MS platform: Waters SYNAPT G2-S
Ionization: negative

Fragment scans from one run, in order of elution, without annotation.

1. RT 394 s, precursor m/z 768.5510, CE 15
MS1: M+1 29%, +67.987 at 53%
m/z 140.0121  4, 168.0449  6, 255.2328  9, 256.2357  4, 259.2426  12, 260.2424  7, 260.2485  4, 277.7747  4, 279.2327  50, 281.2511  4, 283.2638  72, 284.2675  39, 285.2719  6, 303.2326  74, 304.2370  66, 305.2476  71, 306.2514  12, 307.2662  5, 309.8309  4, 480.3099  10, 481.3100  8, 768.5524  100

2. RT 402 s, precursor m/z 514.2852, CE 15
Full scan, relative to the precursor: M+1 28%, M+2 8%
m/z 124.0073  1, 514.2857  100

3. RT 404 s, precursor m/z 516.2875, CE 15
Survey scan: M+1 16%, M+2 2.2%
m/z 124.0071  1, 516.2872  100

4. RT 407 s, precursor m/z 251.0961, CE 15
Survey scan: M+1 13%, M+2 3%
m/z 95.0472  59, 117.0256  65, 186.8990  46, 195.1043  38, 195.8456  76, 197.0744  89, 207.1391  73, 209.0262  84, 211.0413  73, 222.0809  100, 224.0802  56, 247.8943  57

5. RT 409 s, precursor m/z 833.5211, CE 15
m/z 152.9963  17, 241.0117  13, 255.2338  26, 256.2378  4, 279.2336  17, 280.2381  4, 281.2491  8, 283.2652  61, 284.2686  13, 303.2346  5, 327.2346  6, 391.2266  3, 419.2588  24, 420.2635  4, 437.2686  9, 553.2819  7, 747.5001  30, 748.5012  13, 749.5068  6, 766.5397  3, 772.6463  4, 833.5219  100

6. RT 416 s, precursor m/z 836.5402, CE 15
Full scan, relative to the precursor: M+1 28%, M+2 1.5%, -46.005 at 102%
m/z 152.9963  21, 255.2297  6, 256.2381  6, 283.2655  100, 284.2688  49, 285.2707  8, 304.2368  7, 327.2346  9, 328.2399  5, 329.2418  4, 419.2583  23, 420.2627  25, 437.2657  8, 438.2713  6, 698.2995  4, 748.5038  35, 749.5087  29, 750.5169  6, 767.5482  6, 768.5486  9, 834.5242  8, 836.5402  67

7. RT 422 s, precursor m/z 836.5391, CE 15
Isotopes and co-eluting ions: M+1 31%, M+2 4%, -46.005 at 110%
m/z 78.9594  5, 152.9969  23, 241.0114  10, 255.2343  11, 283.2649  100, 284.2465  6, 284.2686  65, 285.2701  5, 303.2336  8, 305.2502  5, 328.2346  5, 330.2528  7, 419.2589  28, 420.2595  21, 437.2687  20, 747.4972  7, 748.5015  40, 749.5014  11, 749.5172  12, 750.5129  11, 834.5350  9, 836.5382  70

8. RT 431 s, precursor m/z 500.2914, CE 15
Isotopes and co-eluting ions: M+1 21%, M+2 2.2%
m/z 124.0070  4, 126.0031  1, 224.1360  1, 297.9042  1, 303.2364  1, 305.2462  1, 360.2964  1, 387.3143  1, 405.2692  9, 406.2699  2, 407.2815  3, 409.3142  2, 415.4040  1, 423.1368  2, 427.2824  1, 428.7721  2, 443.1135  1, 462.8920  1, 463.4098  1, 469.3197  1, 473.0435  2, 500.2895  100

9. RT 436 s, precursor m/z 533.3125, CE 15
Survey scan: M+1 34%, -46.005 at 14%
m/z 80.9644  8, 100.9328  10, 171.9477  9, 263.1663  7, 283.2658  7, 309.2829  10, 312.7625  7, 334.2125  7, 366.2883  7, 429.1847  10, 429.1987  13, 451.5175  7, 465.3042  7, 487.3089  100, 487.3220  18, 488.3075  12, 488.3169  21, 488.8820  8, 489.3102  11, 503.0252  7, 515.3033  8, 533.3146  26

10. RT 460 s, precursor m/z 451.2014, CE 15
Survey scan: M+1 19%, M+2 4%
m/z 80.9649  9, 88.9708  1, 120.9610  1, 129.1288  1, 138.9121  1, 183.1418  1, 193.0894  1, 227.1288  4, 227.1335  1, 228.1348  1, 239.0588  1, 255.2355  1, 257.1058  1, 291.0894  3, 333.6800  1, 335.2123  1, 382.2516  1, 387.1814  1, 407.2884  1, 451.2014  100

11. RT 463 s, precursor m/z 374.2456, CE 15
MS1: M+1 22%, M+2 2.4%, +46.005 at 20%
m/z 62.9796  8, 135.0282  10, 155.0709  11, 159.0460  9, 202.1334  9, 211.1137  9, 217.1566  10, 219.1063  13, 231.0681  13, 232.1096  16, 234.1255  11, 290.1785  21, 291.1987  9, 305.2181  8, 307.2121  9, 316.1651  21, 319.2284  15, 333.3137  14, 339.1660  14, 357.1682  11, 365.1853  11, 374.2461  100

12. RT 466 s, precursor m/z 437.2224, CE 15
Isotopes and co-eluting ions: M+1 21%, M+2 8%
m/z 78.9580  4, 80.9640  14, 134.8631  4, 152.9955  11, 161.9412  4, 169.9584  4, 171.0055  4, 194.0785  4, 227.1273  4, 237.0753  4, 238.7835  4, 258.0114  4, 261.1643  4, 269.9493  4, 293.0220  5, 315.1100  4, 322.9124  4, 330.4086  4, 350.7431  4, 425.2422  4, 430.9240  4, 437.2224  100

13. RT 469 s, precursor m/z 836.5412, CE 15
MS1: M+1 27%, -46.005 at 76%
m/z 152.9955  34, 255.2320  10, 283.2647  100, 284.2684  55, 285.2675  8, 303.2331  9, 304.2357  7, 305.2494  10, 328.2335  7, 419.2589  26, 420.2623  14, 437.2670  17, 437.2745  7, 438.2739  10, 747.4971  12, 748.5014  49, 749.5072  34, 750.5151  9, 751.5280  10, 767.5443  13, 834.5353  7, 836.5406  71

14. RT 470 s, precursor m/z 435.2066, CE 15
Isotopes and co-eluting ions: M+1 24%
m/z 80.9653  17, 128.1173  1, 132.9605  1, 152.9959  3, 170.0884  1, 183.1384  1, 213.1119  1, 227.1301  3, 284.2701  1, 305.0712  2, 306.0751  1, 326.3183  1, 391.2871  1, 417.2822  1, 435.2069  100

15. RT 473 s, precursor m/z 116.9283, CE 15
m/z 99.9243  100, 100.1109  27, 100.9253  54, 101.1258  46, 116.9283  93

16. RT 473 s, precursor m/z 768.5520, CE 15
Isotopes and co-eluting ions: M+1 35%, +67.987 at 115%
m/z 78.9577  7, 140.0097  4, 152.9966  9, 260.2480  10, 279.2332  56, 280.2346  5, 281.2476  15, 283.2646  96, 284.2679  44, 286.2703  5, 303.2334  53, 304.2358  55, 305.2475  100, 306.2522  24, 419.2638  4, 463.2083  4, 463.3065  5, 480.3129  6, 481.3145  6, 723.4951  7, 724.5043  7, 768.5534  69

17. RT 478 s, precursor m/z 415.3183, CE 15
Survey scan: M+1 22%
m/z 51.9800  34, 62.8904  24, 77.9612  30, 102.0561  60, 110.0492  25, 121.0965  28, 121.9333  28, 139.9317  25, 149.1749  27, 158.8458  40, 164.8138  28, 266.2489  32, 283.2622  29, 286.8586  52, 303.0117  29, 305.6831  38, 311.3099  100, 312.3056  33, 326.2024  29, 351.2230  41, 385.0402  31, 394.6698  25

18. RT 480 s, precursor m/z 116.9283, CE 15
m/z 99.9241  100, 116.9284  93

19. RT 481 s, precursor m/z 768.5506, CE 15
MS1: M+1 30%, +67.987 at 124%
m/z 152.9948  11, 168.0417  6, 222.9999  5, 279.2339  53, 280.2359  6, 281.2492  18, 283.2643  91, 284.2691  50, 291.1971  12, 295.2268  7, 303.2336  74, 304.2363  60, 305.2481  100, 306.2527  11, 307.2642  5, 419.2567  6, 480.3058  10, 481.3137  16, 723.5013  8, 751.3741  6, 766.5302  5, 768.5529  90

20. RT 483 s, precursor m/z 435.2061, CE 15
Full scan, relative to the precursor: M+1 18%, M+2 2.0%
m/z 54.0323  1, 78.9588  1, 80.0631  1, 80.9649  20, 81.0062  1, 152.9948  2, 207.0675  1, 227.1285  4, 240.0057  1, 251.7254  1, 291.0932  1, 296.8120  1, 301.9959  1, 320.0807  1, 324.3858  1, 345.2816  1, 366.8138  1, 392.2907  1, 393.7034  1, 395.0778  1, 404.3737  1, 435.2070  100

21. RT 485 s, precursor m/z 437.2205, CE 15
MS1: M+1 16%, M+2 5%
m/z 78.9588  5, 80.9665  21, 81.9639  9, 152.9970  14, 171.0060  5, 206.9015  8, 241.1071  4, 263.1980  5, 307.0930  5, 315.1016  6, 319.0606  4, 324.8947  5, 327.2644  5, 329.1555  6, 330.2903  5, 345.2812  5, 391.2860  30, 392.2892  10, 393.2828  7, 393.2915  5, 432.6697  5, 437.2205  100

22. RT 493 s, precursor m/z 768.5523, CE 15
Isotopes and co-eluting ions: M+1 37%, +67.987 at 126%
m/z 78.9580  10, 152.9956  6, 259.2408  12, 279.2343  64, 281.2516  10, 283.2640  81, 284.2695  25, 285.2691  11, 293.2140  7, 295.2282  5, 303.2332  47, 304.2373  52, 305.2487  66, 306.2437  6, 306.2531  18, 309.2774  4, 408.1402  4, 480.3110  6, 481.3149  4, 723.4912  5, 766.5422  5, 768.5519  100

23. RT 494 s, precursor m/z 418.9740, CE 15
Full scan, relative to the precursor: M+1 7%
m/z 80.9630  58, 104.9633  77, 123.0829  58, 144.0808  70, 152.9940  56, 161.0466  42, 178.0741  51, 216.9891  56, 225.0671  93, 225.0758  49, 245.1944  88, 259.0473  60, 260.2531  44, 283.2634  86, 284.2638  56, 284.2715  45, 307.1869  44, 311.2275  98, 341.1505  100, 374.1389  44, 375.2174  49, 400.1326  56

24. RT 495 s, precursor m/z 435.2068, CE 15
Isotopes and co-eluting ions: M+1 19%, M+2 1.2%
m/z 80.9652  17, 81.8720  1, 82.9609  1, 101.9148  1, 119.0491  1, 132.9585  1, 141.9483  1, 152.9940  1, 152.9982  2, 164.8896  1, 175.9675  1, 241.2176  1, 243.1245  2, 260.2925  1, 307.9425  1, 323.2739  1, 378.2045  1, 381.6508  1, 394.2536  1, 406.7939  1, 422.1713  1, 435.2061  100

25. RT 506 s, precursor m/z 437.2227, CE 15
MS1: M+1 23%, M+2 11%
m/z 78.9589  1, 80.9655  8, 82.9606  2, 152.9948  3, 160.9537  1, 177.9598  1, 211.1327  1, 227.1264  1, 244.1285  2, 245.1305  1, 252.1672  1, 283.2632  1, 291.0944  2, 292.0977  1, 310.2123  1, 321.3850  1, 351.9843  1, 356.9367  1, 370.0311  1, 402.6689  1, 416.3175  1, 437.2230  100

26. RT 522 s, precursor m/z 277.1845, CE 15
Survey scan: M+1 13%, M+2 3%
m/z 79.9569  5, 277.1846  100

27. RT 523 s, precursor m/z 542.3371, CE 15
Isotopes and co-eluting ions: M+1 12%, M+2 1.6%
m/z 152.9966  100, 171.0045  5, 255.2333  34, 256.2371  74, 257.2407  23, 281.2453  22, 281.2521  25, 303.2337  19, 304.2405  7, 347.2532  7, 457.2373  39, 458.2442  8, 459.2418  9, 459.2516  16, 460.4132  9, 478.2955  24, 480.3539  5, 481.3095  19, 481.3174  52, 482.3145  23, 483.3123  4, 495.2446  4

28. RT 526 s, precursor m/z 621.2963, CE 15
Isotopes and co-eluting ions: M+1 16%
m/z 78.9584  11, 96.9696  5, 152.9957  70, 153.9996  9, 154.9997  4, 206.2005  3, 223.0011  11, 224.0053  4, 241.0119  32, 242.0154  8, 243.0163  5, 255.2353  4, 259.2429  5, 260.2465  9, 303.2335  38, 304.2364  72, 305.2397  14, 315.0498  17, 316.0530  9, 317.0541  5, 333.0591  3, 621.2967  100

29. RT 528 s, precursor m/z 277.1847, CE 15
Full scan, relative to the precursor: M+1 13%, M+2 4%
m/z 79.9569  7, 81.9520  1, 277.1846  100

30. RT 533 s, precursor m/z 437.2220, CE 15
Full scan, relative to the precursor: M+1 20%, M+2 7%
m/z 80.9646  13, 112.9882  1, 132.9609  2, 152.9935  2, 227.1305  1, 243.1246  2, 253.1601  1, 255.2325  2, 277.2201  1, 292.0990  1, 293.0927  1, 311.2080  1, 361.2892  1, 370.2771  1, 381.3183  1, 392.2370  1, 395.4102  1, 407.0981  1, 417.6593  1, 421.4703  1, 432.2155  1, 437.2218  100

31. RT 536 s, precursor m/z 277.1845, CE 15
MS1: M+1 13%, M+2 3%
m/z 79.9566  9, 169.1613  1, 277.1846  100

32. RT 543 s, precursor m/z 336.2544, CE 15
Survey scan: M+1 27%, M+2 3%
m/z 78.9575  25, 84.0291  52, 96.9588  80, 97.1158  52, 120.0530  57, 183.0103  100, 184.0208  28, 184.0786  58, 193.0379  22, 198.0358  36, 235.2048  22, 239.0751  43, 253.0500  23, 269.2091  47, 269.2149  46, 291.0526  28, 307.0995  29

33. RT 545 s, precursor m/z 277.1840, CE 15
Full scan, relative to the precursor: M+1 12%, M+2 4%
m/z 78.9004  1, 79.9562  7, 82.9628  1, 82.9894  1, 90.9398  1, 106.9861  1, 132.0151  1, 144.8958  1, 149.0251  1, 151.8418  1, 174.9907  1, 175.0063  1, 177.1788  1, 180.9524  1, 212.7719  1, 214.0588  1, 219.9336  1, 253.8871  1, 259.9655  1, 261.8208  1, 265.3329  1, 277.1841  100

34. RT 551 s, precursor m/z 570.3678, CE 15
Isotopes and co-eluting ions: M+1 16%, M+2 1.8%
m/z 152.9949  10, 224.0708  6, 225.0751  3, 255.2334  10, 283.2646  49, 284.2682  100, 285.2704  22, 331.2565  4, 331.2648  4, 508.3452  10, 509.3434  77, 510.3483  26, 511.3507  3

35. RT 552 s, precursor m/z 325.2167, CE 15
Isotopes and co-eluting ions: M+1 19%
m/z 96.9599  27, 101.0280  24, 119.0486  25, 125.0967  22, 145.0655  22, 159.0827  18, 161.0033  34, 183.0120  100, 184.0150  62, 184.0210  19, 196.0194  16, 197.0272  79, 211.0421  20, 212.2121  21, 222.0789  25, 224.0405  15, 238.0657  18, 239.0755  15, 279.7583  15, 283.2641  31, 287.7392  22, 307.2691  28

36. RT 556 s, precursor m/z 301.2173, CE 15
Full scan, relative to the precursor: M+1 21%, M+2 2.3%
m/z 177.0885  90, 226.2235  58, 236.1065  51, 254.2566  83, 260.2449  100, 260.2546  61, 263.1349  80, 286.2280  100, 301.2138  51

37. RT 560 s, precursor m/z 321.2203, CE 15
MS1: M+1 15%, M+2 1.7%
m/z 119.0499  15, 124.0472  4, 183.0126  100, 184.0149  12, 195.0083  5, 197.0292  64, 198.0359  4, 209.0297  18, 209.0947  8, 210.0367  7, 211.0406  4, 211.0482  8, 223.0449  14, 237.0594  10, 251.0770  4, 251.2373  4, 253.0950  8, 277.1820  11, 277.1912  7, 283.2439  6, 304.1010  5, 321.2217  45

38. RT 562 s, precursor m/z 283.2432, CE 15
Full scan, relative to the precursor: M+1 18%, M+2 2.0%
m/z 63.0864  48, 149.9098  58, 171.0673  100, 181.8680  100, 189.0643  88, 218.0099  48, 223.1147  67, 223.2071  45, 239.1869  55, 251.0493  79, 267.0823  64, 268.0838  70, 269.0834  55, 283.2401  51

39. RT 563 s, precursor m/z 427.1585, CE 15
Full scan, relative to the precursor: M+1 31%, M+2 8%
m/z 80.9651  18, 99.9252  10, 100.9325  44, 101.0625  8, 116.9281  53, 117.9289  17, 140.9303  19, 150.0009  8, 159.8930  18, 185.1201  9, 190.0976  14, 221.9902  10, 227.1304  9, 235.0463  8, 255.2327  9, 271.0455  13, 291.0896  10, 322.3137  8, 385.3119  10, 391.1796  40, 393.1767  25, 427.1578  100

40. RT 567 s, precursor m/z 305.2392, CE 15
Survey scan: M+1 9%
m/z 96.9599  38, 136.0821  68, 142.9277  59, 154.9947  32, 168.7950  50, 183.0088  73, 202.8823  30, 204.9341  24, 221.0837  23, 223.0311  58, 234.1247  26, 247.1360  20, 258.2302  30, 260.2462  100, 275.1531  39, 279.1234  23, 286.2245  32, 305.2436  22

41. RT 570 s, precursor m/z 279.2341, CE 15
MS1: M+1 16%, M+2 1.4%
m/z 261.2236  1, 279.2337  100

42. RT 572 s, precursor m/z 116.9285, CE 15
m/z 84.9327  12, 93.0332  13, 99.9255  100, 100.9254  29, 101.9234  16, 116.9283  43

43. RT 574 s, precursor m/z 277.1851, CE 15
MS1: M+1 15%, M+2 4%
m/z 79.9571  7, 96.9609  2, 102.9372  1, 126.9303  1, 171.9534  1, 251.9394  1, 262.9512  1, 277.1849  100

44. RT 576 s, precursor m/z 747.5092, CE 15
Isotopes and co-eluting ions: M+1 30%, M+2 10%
m/z 97.0288  5, 152.9967  21, 255.2346  45, 256.2390  12, 279.2350  50, 280.2364  35, 281.2501  100, 282.2517  18, 283.2653  86, 284.2687  19, 285.2711  5, 303.2329  5, 305.2473  8, 327.2342  5, 391.2267  11, 419.2579  19, 437.2675  11, 438.2693  4, 465.2652  5, 483.2746  6, 577.1199  6, 747.5062  40

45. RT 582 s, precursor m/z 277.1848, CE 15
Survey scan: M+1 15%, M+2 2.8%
m/z 54.8981  1, 79.9566  8, 80.9654  1, 94.9926  1, 96.9601  8, 101.9386  1, 146.1333  1, 271.2621  1, 277.1845  100

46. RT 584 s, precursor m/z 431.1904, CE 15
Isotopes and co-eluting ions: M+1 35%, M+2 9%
m/z 79.9572  26, 134.9596  14, 159.8944  49, 160.8992  89, 161.8923  17, 162.9152  23, 177.9022  31, 177.9068  15, 187.9239  37, 255.2289  21, 256.0721  18, 261.2192  19, 262.2291  17, 304.2657  100, 305.2613  24, 315.9916  20, 339.3059  15, 348.2509  18, 349.2503  22, 349.2605  22, 395.2112  35, 431.1931  65

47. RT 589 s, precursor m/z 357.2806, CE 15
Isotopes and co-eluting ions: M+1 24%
m/z 99.9230  5, 100.9268  4, 118.9273  4, 157.1268  5, 183.0126  79, 183.0973  5, 185.0101  8, 272.1944  4, 277.1876  4, 291.1990  20, 291.7243  5, 292.1994  10, 293.1943  8, 293.6938  7, 311.1692  100, 311.8618  4, 312.1717  31, 313.1662  16, 323.1661  13

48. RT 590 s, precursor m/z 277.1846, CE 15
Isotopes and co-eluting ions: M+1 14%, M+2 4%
m/z 79.9572  6, 80.9638  1, 96.9600  2, 277.1846  100

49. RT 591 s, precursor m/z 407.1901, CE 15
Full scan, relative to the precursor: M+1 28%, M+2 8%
m/z 99.9270  9, 100.9337  10, 116.9278  53, 118.9270  8, 127.9555  5, 149.0610  3, 162.1575  6, 180.0452  4, 183.0113  3, 319.1718  3, 345.1843  5, 345.1920  9, 346.1883  3, 370.1739  5, 371.1666  10, 372.1642  3, 372.1732  6, 389.1837  14, 390.1803  5, 390.1992  3, 391.1775  3, 407.1900  100

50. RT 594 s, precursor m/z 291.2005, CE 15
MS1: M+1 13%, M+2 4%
m/z 79.9574  5, 291.2004  100

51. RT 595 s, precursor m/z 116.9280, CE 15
m/z 83.9304  21, 86.9532  24, 99.9266  91, 100.9239  83, 101.9242  25, 116.9299  100

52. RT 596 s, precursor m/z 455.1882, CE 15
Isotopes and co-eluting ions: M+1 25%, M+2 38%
m/z 80.9646  11, 82.9621  5, 100.9347  17, 124.9674  5, 127.1161  7, 237.1495  5, 255.2318  6, 283.2680  13, 284.2661  6, 291.0943  5, 312.0665  6, 342.1079  7, 373.2594  8, 419.2039  26, 419.2133  99, 419.2338  12, 420.0592  5, 420.2159  28, 421.2051  9, 421.2150  7, 421.2240  9, 455.1886  100

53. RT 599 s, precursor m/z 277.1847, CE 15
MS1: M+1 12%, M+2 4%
m/z 79.9567  5, 277.1846  100

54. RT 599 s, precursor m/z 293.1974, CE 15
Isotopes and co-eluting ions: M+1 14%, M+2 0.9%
m/z 79.9572  9, 80.9529  2, 81.9512  1, 81.9592  3, 82.1054  1, 82.9612  1, 96.9591  4, 118.8959  1, 122.0171  2, 129.9595  2, 156.8735  2, 169.8632  1, 183.0114  1, 196.1531  2, 199.9504  1, 220.7820  2, 236.0600  3, 284.0533  3, 287.7225  2, 287.7853  1, 291.2025  1, 293.1968  100

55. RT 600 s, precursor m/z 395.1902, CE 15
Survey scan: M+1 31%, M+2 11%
m/z 100.9307  15, 108.0709  10, 140.0610  26, 183.0153  11, 311.1700  100, 350.3046  17, 365.2438  12, 395.1892  20

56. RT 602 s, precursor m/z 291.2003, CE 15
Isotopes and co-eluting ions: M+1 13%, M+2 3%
m/z 79.9568  5, 291.2005  100

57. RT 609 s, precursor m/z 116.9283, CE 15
m/z 94.9556  25, 99.9275  100, 100.1394  20, 101.9227  27, 116.9262  59

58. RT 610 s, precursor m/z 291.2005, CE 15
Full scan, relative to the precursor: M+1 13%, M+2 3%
m/z 79.9570  4, 291.2006  100

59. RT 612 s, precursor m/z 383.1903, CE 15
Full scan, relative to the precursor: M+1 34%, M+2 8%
m/z 77.9581  6, 84.9399  15, 99.9285  7, 100.9328  6, 106.9805  11, 107.0513  12, 110.9512  7, 116.9279  77, 117.9249  7, 117.9316  22, 122.0109  7, 134.9555  10, 230.1157  10, 253.2536  7, 255.9909  8, 264.1192  7, 301.2397  7, 315.7026  7, 339.1966  7, 340.2023  19, 365.0249  6, 383.1901  100

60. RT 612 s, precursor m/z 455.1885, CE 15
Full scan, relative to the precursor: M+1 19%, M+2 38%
m/z 71.0139  4, 80.9633  9, 227.1308  7, 230.8494  3, 247.1526  4, 251.9276  4, 303.2403  6, 359.1640  4, 379.2770  4, 419.2112  100, 420.2126  32, 421.2026  4, 421.2111  5, 421.2690  6, 422.2137  7, 455.1878  90

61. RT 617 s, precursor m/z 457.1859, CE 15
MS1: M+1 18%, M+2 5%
m/z 80.9655  79, 129.0449  11, 210.0358  17, 259.1152  12, 292.0963  17, 302.0726  31, 309.2237  13, 333.2184  19, 339.3456  10, 356.9110  12, 360.1692  17, 373.1878  34, 374.0222  22, 374.1826  11, 401.0739  10, 403.2659  14, 419.1992  20, 419.2111  75, 420.2146  94, 420.4550  15, 421.2181  22, 457.1900  100

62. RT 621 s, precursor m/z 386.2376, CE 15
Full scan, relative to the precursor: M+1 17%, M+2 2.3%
m/z 94.9840  1, 104.0247  1, 106.9802  1, 124.0084  2, 140.1363  1, 178.0179  1, 180.0807  1, 180.9026  1, 209.1130  1, 235.0843  1, 248.0969  1, 249.1036  1, 262.1134  1, 274.1122  1, 288.1257  1, 297.0178  1, 328.1623  2, 331.2068  1, 333.6615  1, 343.2659  1, 376.0808  1, 386.2378  100

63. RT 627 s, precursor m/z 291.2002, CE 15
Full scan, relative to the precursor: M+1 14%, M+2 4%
m/z 79.9571  5, 291.1999  100
